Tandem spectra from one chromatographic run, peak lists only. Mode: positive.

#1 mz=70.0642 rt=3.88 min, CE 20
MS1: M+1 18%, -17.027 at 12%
TOP (over 50%): 44.2572; 52.3624; 55.0436; 58.0788.

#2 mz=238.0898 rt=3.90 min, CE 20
HIGH (20 to 50%): 68.0097; 202.0857; 128.0537; 42.0358; 67.0267; 165.0581; 58.9942. TOP (over 50%): 45.0330; 193.1303; 194.0633.

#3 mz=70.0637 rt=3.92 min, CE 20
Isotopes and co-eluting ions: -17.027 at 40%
MID (5 to 20%): 44.6197; 45.2942. TOP (over 50%): 41.0386.

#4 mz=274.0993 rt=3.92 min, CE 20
MID (5 to 20%): 42.0418; 45.0323; 200.0703; 196.0701; 149.3856. HIGH (20 to 50%): 159.0374; 43.0166; 70.0261. TOP (over 50%): 274.0989; 70.0647.

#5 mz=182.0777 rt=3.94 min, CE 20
MID (5 to 20%): 49.9435; 52.6084; 83.9513; 92.9352; 101.3480; 102.2249. TOP (over 50%): 153.0399; 43.0288; 42.0335; 155.0556.

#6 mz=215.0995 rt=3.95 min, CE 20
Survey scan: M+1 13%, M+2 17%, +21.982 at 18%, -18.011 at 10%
HIGH (20 to 50%): 112.0368. TOP (over 50%): 54.0317; 137.0716; 150.1012; 56.0568; 65.0375; 154.9577; 125.0196; 136.0756; 204.9749.

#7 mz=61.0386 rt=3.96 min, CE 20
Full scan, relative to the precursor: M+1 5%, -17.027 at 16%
TOP (over 50%): 42.7253; 48.9972.

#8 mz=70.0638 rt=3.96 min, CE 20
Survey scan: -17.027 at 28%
MID (5 to 20%): 43.5179; 58.0309; 67.8388. TOP (over 50%): 44.0474; 70.0647.

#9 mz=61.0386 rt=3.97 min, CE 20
HIGH (20 to 50%): 42.7068; 46.3175. TOP (over 50%): 44.0130.

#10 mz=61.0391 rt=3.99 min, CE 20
MID (5 to 20%): 50.1770. TOP (over 50%): 43.9825.

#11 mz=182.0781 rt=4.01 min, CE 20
MID (5 to 20%): 57.4958; 44.6953; 53.0837; 53.4967. HIGH (20 to 50%): 68.0267; 43.0173; 45.0330; 58.0474; 137.0690. TOP (over 50%): 57.0444.

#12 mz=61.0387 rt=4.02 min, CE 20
TOP (over 50%): 44.0127.

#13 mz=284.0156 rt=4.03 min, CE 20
HIGH (20 to 50%): 82.0499; 80.0577; 147.9844; 160.0040; 107.0916. TOP (over 50%): 45.0331; 57.0693; 204.0620; 57.0339; 123.0799.

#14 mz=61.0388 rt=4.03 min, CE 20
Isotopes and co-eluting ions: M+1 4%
TOP (over 50%): 49.2506; 53.6739.

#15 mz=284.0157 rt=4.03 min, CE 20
MID (5 to 20%): 153.0596; 162.0187; 135.0271; 55.0528; 42.0324; 43.0527; 156.0731; 211.0683. HIGH (20 to 50%): 41.0383. TOP (over 50%): 45.0324.

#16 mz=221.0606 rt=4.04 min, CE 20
MID (5 to 20%): 157.0772; 150.0951; 45.0325; 133.0506. HIGH (20 to 50%): 61.0086; 159.0621; 57.0310; 175.0855. TOP (over 50%): 130.0630; 158.0584.

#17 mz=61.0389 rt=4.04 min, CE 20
TOP (over 50%): 41.4426; 59.1183.

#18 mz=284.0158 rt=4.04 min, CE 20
TOP (over 50%): 204.0584; 44.0118; 43.0166; 166.0567; 55.0146; 156.0743; 152.0541; 248.2400; 61.0381; 81.0419.

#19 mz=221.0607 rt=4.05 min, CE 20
HIGH (20 to 50%): 148.0590; 104.0508; 41.0369; 148.0730. TOP (over 50%): 157.0743; 61.0387; 130.0633; 158.0565; 60.0816; 130.0477.

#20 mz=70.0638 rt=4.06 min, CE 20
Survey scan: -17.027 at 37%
MID (5 to 20%): 42.2172; 42.2468; 48.7939; 51.8066; 59.8067; 62.4089. HIGH (20 to 50%): 70.0639. TOP (over 50%): 53.0414; 55.9321.

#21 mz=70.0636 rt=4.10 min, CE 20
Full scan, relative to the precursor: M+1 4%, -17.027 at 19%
MID (5 to 20%): 40.9262; 45.9822; 59.8846; 67.3414. TOP (over 50%): 70.0636.

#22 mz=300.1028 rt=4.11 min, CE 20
HIGH (20 to 50%): 173.1528; 71.0832; 139.0008; 44.0485; 156.9769; 113.9497; 223.0198; 178.0827. TOP (over 50%): 85.0274; 300.1021.

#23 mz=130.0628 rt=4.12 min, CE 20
MID (5 to 20%): 68.8132; 82.6573; 102.4363; 125.4593. TOP (over 50%): 51.0228; 130.0647; 50.0146; 56.0474.

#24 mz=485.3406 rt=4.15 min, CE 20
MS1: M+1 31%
HIGH (20 to 50%): 71.0319; 216.0323; 177.1132; 438.1332; 117.9317; 360.2004; 380.0577. TOP (over 50%): 45.0327; 305.9954; 288.0834.

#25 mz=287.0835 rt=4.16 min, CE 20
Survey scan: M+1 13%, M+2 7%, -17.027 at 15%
MID (5 to 20%): 66.0284. TOP (over 50%): 54.0336; 70.0323; 169.0597; 120.9498; 142.0620; 217.0945; 251.0438; 224.9373.

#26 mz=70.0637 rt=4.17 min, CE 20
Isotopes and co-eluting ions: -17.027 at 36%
MID (5 to 20%): 45.5654; 47.9467; 49.5179; 65.5796; 67.6836. TOP (over 50%): 43.0545; 41.0369; 53.0438.

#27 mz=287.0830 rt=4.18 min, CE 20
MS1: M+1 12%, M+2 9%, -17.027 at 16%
MID (5 to 20%): 42.9640; 100.9939. TOP (over 50%): 44.0483; 85.0265; 180.1042; 176.0006; 124.0492; 225.0440; 177.0677.

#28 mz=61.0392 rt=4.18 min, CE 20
MID (5 to 20%): 44.8215; 46.8990. TOP (over 50%): 43.0289.

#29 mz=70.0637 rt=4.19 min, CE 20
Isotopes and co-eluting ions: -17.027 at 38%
HIGH (20 to 50%): 50.7800; 61.4343. TOP (over 50%): 70.0665.

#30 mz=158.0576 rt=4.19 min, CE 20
HIGH (20 to 50%): 70.0625; 131.0664; 77.0360; 130.0639; 73.0808. TOP (over 50%): 53.0375; 62.0135; 72.9369; 117.0559; 51.0231.

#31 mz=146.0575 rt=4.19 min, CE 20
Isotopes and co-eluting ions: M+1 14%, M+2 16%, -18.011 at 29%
MID (5 to 20%): 41.1376; 49.2771; 116.0194; 117.6759; 134.6057. TOP (over 50%): 53.0377; 71.9512.

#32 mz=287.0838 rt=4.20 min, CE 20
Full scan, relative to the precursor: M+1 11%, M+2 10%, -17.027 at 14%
MID (5 to 20%): 50.9527. HIGH (20 to 50%): 169.0333; 56.9417; 253.1119; 163.0833. TOP (over 50%): 123.0523; 43.0174; 161.1038; 244.1174; 52.0251.

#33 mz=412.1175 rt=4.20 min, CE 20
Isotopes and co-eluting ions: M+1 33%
HIGH (20 to 50%): 45.0325; 200.0690; 128.0680; 61.0394; 110.0594; 81.0578; 146.9708; 136.0720. TOP (over 50%): 236.0909; 218.0817.

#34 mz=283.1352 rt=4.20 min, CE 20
MID (5 to 20%): 83.0476; 93.0053. HIGH (20 to 50%): 156.0738; 55.0516; 56.0483; 156.0570; 41.0381; 131.0500; 110.0688. TOP (over 50%): 45.0327.

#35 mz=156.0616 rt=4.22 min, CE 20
LOW (up to 5%): 57.0106; 135.0108. MID (5 to 20%): 43.0444; 69.9913; 44.0316; 51.0231; 111.0396. HIGH (20 to 50%): 58.0511; 130.0649. TOP (over 50%): 43.0284.

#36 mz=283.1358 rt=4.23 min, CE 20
HIGH (20 to 50%): 222.1388; 122.0692; 73.0273; 65.0388; 58.0358; 84.0796; 56.0484; 167.0774. TOP (over 50%): 45.0335; 110.0694.

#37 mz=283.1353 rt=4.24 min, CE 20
HIGH (20 to 50%): 57.0690; 140.9757; 193.0519; 45.0314; 44.0131; 43.0536. TOP (over 50%): 152.0544; 55.0156; 110.0693; 135.0349.

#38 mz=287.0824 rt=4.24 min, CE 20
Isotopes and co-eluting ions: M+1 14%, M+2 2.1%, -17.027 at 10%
MID (5 to 20%): 101.9057; 113.0506. HIGH (20 to 50%): 260.0414; 55.9334. TOP (over 50%): 42.0134; 57.0319; 71.0541; 129.1030; 122.9723; 120.9516.

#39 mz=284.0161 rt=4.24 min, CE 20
HIGH (20 to 50%): 204.0591; 122.0683; 58.0727; 265.1270; 110.0698; 41.0371; 156.0783; 63.0434. TOP (over 50%): 45.0326; 152.0538.

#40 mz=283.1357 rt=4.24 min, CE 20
HIGH (20 to 50%): 156.0570; 110.0684; 55.0524; 187.0344; 152.0529; 156.0732; 113.0687; 69.0690; 71.0885. TOP (over 50%): 45.0332.

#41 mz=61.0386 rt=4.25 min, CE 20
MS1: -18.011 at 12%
TOP (over 50%): 47.4063; 52.8001; 55.0366.

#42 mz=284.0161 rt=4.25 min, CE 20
HIGH (20 to 50%): 43.0349; 152.0567; 44.0492; 96.0038; 110.0710; 71.0923; 61.0091; 158.9708; 187.0336. TOP (over 50%): 45.0331.

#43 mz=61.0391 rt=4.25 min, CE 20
MID (5 to 20%): 43.2209; 43.7110; 52.5810. TOP (over 50%): 44.0505.

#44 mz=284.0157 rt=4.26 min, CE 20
HIGH (20 to 50%): 156.0730; 110.0681; 114.0890; 83.0510; 83.0619; 93.0462; 221.1393; 85.1016. TOP (over 50%): 152.0552; 41.0389.

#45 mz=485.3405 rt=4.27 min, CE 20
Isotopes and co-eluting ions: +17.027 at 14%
HIGH (20 to 50%): 382.2097. TOP (over 50%): 45.0335; 321.2332; 209.1096; 450.1307; 222.0901; 211.9896; 121.0617; 72.0542; 135.1025.

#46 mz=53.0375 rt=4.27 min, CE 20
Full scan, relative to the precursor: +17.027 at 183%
TOP (over 50%): 44.9985; 46.9680.

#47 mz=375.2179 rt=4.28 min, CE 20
HIGH (20 to 50%): 315.9595. TOP (over 50%): 333.9598; 84.0452; 375.2174; 201.1208; 136.0754; 194.0207; 134.0952; 200.9656; 149.0592.

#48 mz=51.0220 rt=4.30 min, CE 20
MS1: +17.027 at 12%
TOP (over 50%): 44.8552.

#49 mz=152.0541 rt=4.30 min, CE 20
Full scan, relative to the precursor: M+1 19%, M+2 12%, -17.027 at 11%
MID (5 to 20%): 43.0877; 56.3574; 65.2948; 69.8523; 100.4890; 117.5941. TOP (over 50%): 54.0327.

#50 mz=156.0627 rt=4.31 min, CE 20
HIGH (20 to 50%): 57.0447; 63.0224; 156.0640; 139.0346; 115.0365; 68.0347. TOP (over 50%): 43.0287; 56.0362; 53.0379; 51.0217.

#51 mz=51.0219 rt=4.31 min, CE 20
TOP (over 50%): 50.0171.

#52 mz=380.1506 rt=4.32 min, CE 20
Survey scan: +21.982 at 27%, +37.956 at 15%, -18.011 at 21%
HIGH (20 to 50%): 262.0350; 199.0797; 123.0401; 263.9514; 218.0469; 252.0767. TOP (over 50%): 171.0843; 136.0733; 119.0458; 165.0527.

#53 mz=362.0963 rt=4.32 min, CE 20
HIGH (20 to 50%): 185.0546; 88.0204; 302.0838. TOP (over 50%): 250.0717; 148.0722; 134.0228; 192.0256; 221.0606; 272.9802; 136.0260.

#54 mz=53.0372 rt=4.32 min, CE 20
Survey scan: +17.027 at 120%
TOP (over 50%): 49.8835; 50.4535.

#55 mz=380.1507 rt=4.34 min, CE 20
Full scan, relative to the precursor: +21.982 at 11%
HIGH (20 to 50%): 147.0451; 171.0891; 43.0548; 166.0490; 202.0139; 123.0414; 299.9787; 130.0625. TOP (over 50%): 182.0799; 199.0824.

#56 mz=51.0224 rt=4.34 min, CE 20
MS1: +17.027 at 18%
TOP (over 50%): 50.0153.

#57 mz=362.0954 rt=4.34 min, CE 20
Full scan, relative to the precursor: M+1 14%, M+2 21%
HIGH (20 to 50%): 156.8870; 185.0542; 243.0379; 298.0300; 315.0817. TOP (over 50%): 88.0199; 61.0270; 143.0250; 230.9738; 134.0588.

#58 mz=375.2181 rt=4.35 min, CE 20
MID (5 to 20%): 41.8097; 61.8464. HIGH (20 to 50%): 267.9517. TOP (over 50%): 147.1045; 81.9958; 201.1207; 375.2145; 126.9455; 315.9675; 333.9598.

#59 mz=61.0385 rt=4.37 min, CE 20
TOP (over 50%): 48.6272.

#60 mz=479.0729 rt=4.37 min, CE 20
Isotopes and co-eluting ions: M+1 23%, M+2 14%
HIGH (20 to 50%): 203.0773; 280.0469; 158.9905; 218.0535; 142.0621; 175.0821; 85.0274; 182.0796; 293.0780. TOP (over 50%): 121.0633.

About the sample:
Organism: Homo sapiens
Acquired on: Bruker TIMS tof MS
Preparation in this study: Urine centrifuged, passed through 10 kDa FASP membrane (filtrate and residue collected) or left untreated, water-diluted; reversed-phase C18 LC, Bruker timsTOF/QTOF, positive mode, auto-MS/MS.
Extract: untreated raw urine
Material: urine
Sample: chromatography: Reversed phase; Bruker Intensity Solo 1.8 C18-2 (2.1 × 100 mm 1.8 μm 90 Å); sample source: Urine
Title: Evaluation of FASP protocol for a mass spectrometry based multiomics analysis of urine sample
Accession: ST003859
